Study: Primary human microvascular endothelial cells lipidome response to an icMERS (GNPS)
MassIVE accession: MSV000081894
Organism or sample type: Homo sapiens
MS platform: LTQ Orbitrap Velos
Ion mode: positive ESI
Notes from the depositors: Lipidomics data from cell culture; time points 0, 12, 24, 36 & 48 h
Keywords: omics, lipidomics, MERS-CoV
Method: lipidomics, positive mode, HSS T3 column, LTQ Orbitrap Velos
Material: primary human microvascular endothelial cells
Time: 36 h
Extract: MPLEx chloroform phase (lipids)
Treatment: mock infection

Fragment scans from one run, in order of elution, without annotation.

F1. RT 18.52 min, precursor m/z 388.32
strong (>30%): 370.353 371.241
medium (5-30%): 264.177 266.305 269.311 308.356 311.185 325.352 331.344 332.221 333.225 343.298 353.287 360.182 361.297
weak (<5%): 139.069 149.107 248.190 276.312 282.323 315.124

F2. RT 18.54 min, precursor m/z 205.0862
strong (>30%): 107.086 109.101 121.102 135.081 135.117 149.097 149.133 163.112 177.128 205.089
medium (5-30%): 117.889

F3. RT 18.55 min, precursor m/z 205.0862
strong (>30%): 149.092
medium (5-30%): 135.099
weak (<5%): 177.216

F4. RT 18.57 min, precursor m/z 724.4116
strong (>30%): 638.422 661.430 689.573 706.464 707.548
medium (5-30%): 255.318 340.328 396.924 545.404 564.323 589.435 604.405 625.716 626.704 633.543 637.498 647.576 648.784 665.564 666.717 679.508 690.708

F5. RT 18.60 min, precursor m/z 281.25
strong (>30%): 235.263 263.264
medium (5-30%): 123.136 137.139 151.134 169.010 179.214 183.134 193.188 197.159 205.193 206.127 207.141 211.150 225.186 245.251 246.270 264.268
weak (<5%): 141.106 149.097

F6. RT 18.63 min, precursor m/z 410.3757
strong (>30%): 130.089 352.330 392.301 393.293
medium (5-30%): 239.246 350.299 354.318 365.422 369.229 374.396 375.374
weak (<5%): 265.289 288.283 289.189 332.177 336.374 349.414 351.259 364.406

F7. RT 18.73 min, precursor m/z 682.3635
strong (>30%): 637.336 665.499
medium (5-30%): 255.245 664.866

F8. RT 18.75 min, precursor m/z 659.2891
strong (>30%): 641.574 642.503
medium (5-30%): 459.397 460.424 546.574 547.590 624.545 640.696 651.059
weak (<5%): 391.227 639.634

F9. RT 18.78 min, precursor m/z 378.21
strong (>30%): 96.000 97.100 172.140 189.120 310.270 335.680 350.344 359.254 360.308 370.890

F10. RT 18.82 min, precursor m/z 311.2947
strong (>30%): 109.134 123.150 151.178 165.180 191.240 275.293 293.308
medium (5-30%): 97.133 111.146 125.169 127.154 135.075 137.157 149.180 177.167 179.190 193.217 205.217 233.273 249.276 251.232 267.312

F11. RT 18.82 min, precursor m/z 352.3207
strong (>30%): 95.085 335.295
medium (5-30%): 97.101 109.101 121.101 123.117 137.133 141.128 142.159 149.133 151.149 161.133 195.175 299.274 307.300 317.285 352.324
weak (<5%): 135.117 163.149 223.170 237.185 251.201

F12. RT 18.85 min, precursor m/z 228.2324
strong (>30%): 175.190 193.200 211.153
medium (5-30%): 170.163 210.206
weak (<5%): 97.085

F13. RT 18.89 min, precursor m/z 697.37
strong (>30%): 639.365
medium (5-30%): 591.404 599.587 637.391 669.496 679.640 680.563

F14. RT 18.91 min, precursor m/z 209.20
strong (>30%): 149.009 167.040 191.070
medium (5-30%): 139.079 163.154 182.156

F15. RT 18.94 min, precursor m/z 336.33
strong (>30%): 301.341 319.330
medium (5-30%): 318.325
weak (<5%): 226.245 238.276 240.238

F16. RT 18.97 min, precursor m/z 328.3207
strong (>30%): 310.317
medium (5-30%): 267.263 311.268
weak (<5%): 300.279

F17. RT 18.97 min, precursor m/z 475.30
strong (>30%): 363.145 401.188 419.199
medium (5-30%): 307.074 307.110 345.125

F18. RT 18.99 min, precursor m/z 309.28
strong (>30%): 309.279
medium (5-30%): 95.085 109.101 123.117 137.133 151.148 165.164 251.237 267.269 291.269
weak (<5%): 97.101 111.117 121.101 135.117 149.133 163.148 165.128 177.164 233.227 273.258 277.216 291.231

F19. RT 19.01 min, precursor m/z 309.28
strong (>30%): 251.247 291.273
medium (5-30%): 109.095 123.126 125.121 149.138 151.198 183.198 189.157 193.209 207.180 225.266 249.269 253.196 263.261 267.286 273.293 277.234 281.342 292.334
weak (<5%): 139.132 179.172

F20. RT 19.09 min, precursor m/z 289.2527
strong (>30%): 271.243 289.253
medium (5-30%): 163.149 191.107 191.180 215.180 233.191
weak (<5%): 95.085 109.101 121.101 123.117 135.081 135.117 137.133 147.117 149.060 149.133 175.149 177.164 217.196 219.139 271.207

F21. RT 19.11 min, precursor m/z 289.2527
strong (>30%): 215.182 233.236 271.290
medium (5-30%): 149.144 163.173 191.186 217.195 219.224
weak (<5%): 151.133

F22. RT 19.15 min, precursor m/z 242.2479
strong (>30%): 224.211 225.148
medium (5-30%): 108.985 168.188 200.115 206.171
weak (<5%): 97.105 184.179

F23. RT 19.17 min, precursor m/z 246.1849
strong (>30%): 229.140
medium (5-30%): 122.110 149.138 151.170 152.954 162.160 171.832 187.117 193.192 200.207 204.227 211.112 228.132

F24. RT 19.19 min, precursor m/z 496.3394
strong (>30%): 478.371 479.365
medium (5-30%): 104.078 184.053 423.461 441.315 451.460

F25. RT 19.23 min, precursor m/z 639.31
strong (>30%): 583.251
medium (5-30%): 369.183 394.090 395.092 526.185 527.188 582.247 611.328 639.316
weak (<5%): 393.087

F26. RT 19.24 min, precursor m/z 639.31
strong (>30%): 582.525 583.311
medium (5-30%): 611.395

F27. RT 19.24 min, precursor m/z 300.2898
strong (>30%): 282.280 283.264 300.292
medium (5-30%): 95.085 97.101 109.101 123.117 140.144 282.316
weak (<5%): 137.133 239.238

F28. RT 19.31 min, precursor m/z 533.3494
strong (>30%): 392.374 421.405 515.383 516.459
medium (5-30%): 199.139 255.284 291.184 324.355 345.399 391.471 403.395 426.966 470.389 473.447 474.529 475.440 477.221 487.316 497.516 498.598 522.547 524.919

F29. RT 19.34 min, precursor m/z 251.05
strong (>30%): 233.201
medium (5-30%): 109.135 111.143 123.108 125.162 135.170 137.156 149.063 151.162 163.159 167.197 175.201 191.188 193.143 205.203 209.190
weak (<5%): 139.155 153.183 215.230 232.281

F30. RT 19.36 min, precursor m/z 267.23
strong (>30%): 249.246
medium (5-30%): 109.099 123.081 137.120 151.105 179.220 183.180 197.164 211.163 221.221 231.201
weak (<5%): 95.133 97.063 169.081 209.193

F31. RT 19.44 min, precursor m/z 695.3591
strong (>30%): 677.633 678.599 686.619
medium (5-30%): 171.107 227.259 281.194 283.336 309.162 313.339 395.277 489.353 519.428 581.319 583.478 589.451 608.367 619.061 637.488 639.457 652.844 665.240 675.199

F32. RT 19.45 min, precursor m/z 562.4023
strong (>30%): 283.345 545.439 553.818
medium (5-30%): 284.260 309.345 352.689 432.352 433.244 450.444 473.654 475.361 476.372 499.347 504.504 517.528 531.898 532.546 543.557 544.552 554.459
weak (<5%): 434.814 527.451

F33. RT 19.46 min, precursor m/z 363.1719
strong (>30%): 251.047 307.110
medium (5-30%): 363.173

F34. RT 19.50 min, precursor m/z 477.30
strong (>30%): 420.375 421.281
medium (5-30%): 364.201 365.211 459.413

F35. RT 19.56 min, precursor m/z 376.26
strong (>30%): 293.289 341.297 358.304 359.184
medium (5-30%): 99.071 109.139 113.075 123.153 157.164 165.141 209.018 217.194 227.139 233.195 292.253 302.156 303.238 313.329 315.243 320.252 323.352 340.395

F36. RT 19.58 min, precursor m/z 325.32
strong (>30%): 289.262 307.262
medium (5-30%): 99.112 109.035 111.082 123.104 125.127 137.057 151.089 163.200 165.158 179.191 191.223 195.145 205.224 265.196 269.157
weak (<5%): 177.157 183.157 219.205 280.234 308.242

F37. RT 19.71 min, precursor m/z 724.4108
strong (>30%): 364.322 625.630 626.608 637.553 638.419 666.559 706.585 707.531
medium (5-30%): 183.970 371.381 462.651 464.999 539.549 546.420 583.398 661.528 665.581 675.742 689.576 692.556 694.269 715.763

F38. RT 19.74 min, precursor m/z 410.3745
strong (>30%): 352.343 392.329 393.289
medium (5-30%): 288.257 312.328 350.421 365.266 369.264 374.400 375.336 391.300
weak (<5%): 322.307 354.397

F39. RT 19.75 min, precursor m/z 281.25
strong (>30%): 207.234 235.242 263.228
medium (5-30%): 123.101 149.186 151.142 155.141 165.122 169.141 179.220 183.238 197.181 205.153 206.109 225.205 245.273 246.228 264.279
weak (<5%): 95.116 109.101 125.086 193.239

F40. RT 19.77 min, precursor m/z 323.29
strong (>30%): 305.304
medium (5-30%): 109.105 123.122 151.124 165.211 177.159 191.238 221.181 265.264 267.232 277.329 287.282
weak (<5%): 149.155 211.185 239.298 249.247 263.316

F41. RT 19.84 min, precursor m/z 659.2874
strong (>30%): 641.587 642.511 651.045
medium (5-30%): 283.314 459.149 547.433 574.383 599.634 624.406 629.603 640.940
weak (<5%): 391.191 393.116 597.883

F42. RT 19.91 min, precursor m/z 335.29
strong (>30%): 317.285
medium (5-30%): 149.085 151.175 179.190 193.219 209.222 223.280 233.280 237.274 251.293 265.176 279.293 289.344 299.297
weak (<5%): 121.123 161.180 195.242 221.200 235.259 277.346 301.273

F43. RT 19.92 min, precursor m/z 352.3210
strong (>30%): 335.295
medium (5-30%): 95.086 97.101 109.101 121.101 123.117 137.133 141.128 142.159 149.133 151.149 161.133 299.274 307.300 317.285 352.323
weak (<5%): 135.117 163.149 179.144 195.175 251.202 289.290

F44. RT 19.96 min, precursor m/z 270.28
strong (>30%): 158.202 228.218 234.226 252.230
medium (5-30%): 211.248 226.249 235.278 253.145
weak (<5%): 139.967 192.248 242.248

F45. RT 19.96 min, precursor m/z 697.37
strong (>30%): 355.223 639.323 697.376
medium (5-30%): 133.087 145.066 190.123 242.140 253.274 329.241 369.181 370.769 376.260 577.523 583.119 583.255 599.502 611.327 621.317 649.339
weak (<5%): 102.142 307.249

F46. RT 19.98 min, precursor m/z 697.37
strong (>30%): 639.324
medium (5-30%): 599.554 610.479 637.256 638.492 679.616 680.530

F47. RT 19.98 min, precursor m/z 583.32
strong (>30%): 527.187
medium (5-30%): 337.024 338.028 339.029 393.086 394.090 395.092 470.122 471.124 526.185
weak (<5%): 147.117

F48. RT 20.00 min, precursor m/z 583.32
strong (>30%): 527.204
medium (5-30%): 341.322 526.232 565.309

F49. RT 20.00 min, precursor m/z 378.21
strong (>30%): 91.003 95.085 97.065 106.983 109.101 123.116 142.896 192.230 255.851 265.178 303.187 308.118 321.280 336.746 350.342 360.289

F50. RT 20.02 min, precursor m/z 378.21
strong (>30%): 360.333 361.208
medium (5-30%): 95.102 99.107 113.048 115.108 123.105 125.145 141.086 159.022 195.187 196.216 210.107 248.242 305.077 315.335 320.366 322.275 332.320 342.414 343.253 350.431

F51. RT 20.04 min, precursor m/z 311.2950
strong (>30%): 151.163 275.277 293.286
medium (5-30%): 95.084 109.092 111.142 123.130 127.120 135.030 137.116 149.159 165.159 169.133 177.183 179.163 191.181 205.243 233.223 251.259 255.029 267.243 279.206

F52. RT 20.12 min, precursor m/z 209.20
strong (>30%): 149.037 167.078 191.120
medium (5-30%): 139.175 153.184
weak (<5%): 151.161

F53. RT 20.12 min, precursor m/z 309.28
strong (>30%): 309.279
medium (5-30%): 95.085 109.101 123.117 251.237 267.269 291.269
weak (<5%): 97.101 111.117 121.101 135.081 135.117 137.133 149.133 151.148 155.107 163.148 165.164 191.180 233.227 273.259 277.216

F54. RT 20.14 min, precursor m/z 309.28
strong (>30%): 251.227 291.270
medium (5-30%): 109.080 137.122 149.193 151.163 165.175 193.186 207.202 253.267 277.307 292.203
weak (<5%): 127.161 135.086 141.158 155.183 175.216 179.192 181.204 189.230 225.261 235.286

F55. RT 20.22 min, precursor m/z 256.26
strong (>30%): 238.270 239.247
medium (5-30%): 137.132 158.026 172.204 196.183 200.188 214.260 220.196 221.199
weak (<5%): 56.942 124.148 126.022 139.166 143.064 153.921 192.125 195.146 210.147

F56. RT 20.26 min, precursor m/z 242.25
strong (>30%): 189.200 224.189 225.266
medium (5-30%): 124.142 184.986 200.254
weak (<5%): 126.131 129.132 142.973 161.117

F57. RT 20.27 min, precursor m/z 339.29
strong (>30%): 293.285 321.279 339.289
medium (5-30%): 95.085 97.101 109.101 111.117 121.101 123.117 135.117 137.096 137.133 149.133 151.149 163.148 165.164 177.164 191.180 283.183 303.268
weak (<5%): 177.128 265.253

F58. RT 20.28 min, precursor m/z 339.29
strong (>30%): 293.319 321.317
medium (5-30%): 137.168 283.223 303.356
weak (<5%): 193.200 322.333

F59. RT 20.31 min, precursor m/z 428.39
strong (>30%): 410.353 411.339
medium (5-30%): 267.270 269.311 283.338 285.201 297.275 323.345 324.377 341.078 355.382 358.980 365.296 369.225 372.364 382.393 383.326 393.389
weak (<5%): 180.987 214.199 314.371 396.303

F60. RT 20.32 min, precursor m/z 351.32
strong (>30%): 239.251 333.413
medium (5-30%): 123.130 127.146 151.130 229.244 293.352 295.261
weak (<5%): 207.187 305.337

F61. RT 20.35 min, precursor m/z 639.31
strong (>30%): 527.188 583.251
medium (5-30%): 369.183 394.091 395.093 526.185 582.247 611.328 639.316
weak (<5%): 393.087

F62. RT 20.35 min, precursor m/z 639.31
strong (>30%): 583.329
medium (5-30%): 582.419 611.423

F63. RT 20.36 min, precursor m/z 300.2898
strong (>30%): 282.280 283.264 300.291
medium (5-30%): 95.085 109.101 239.238
weak (<5%): 97.101 123.117 272.297
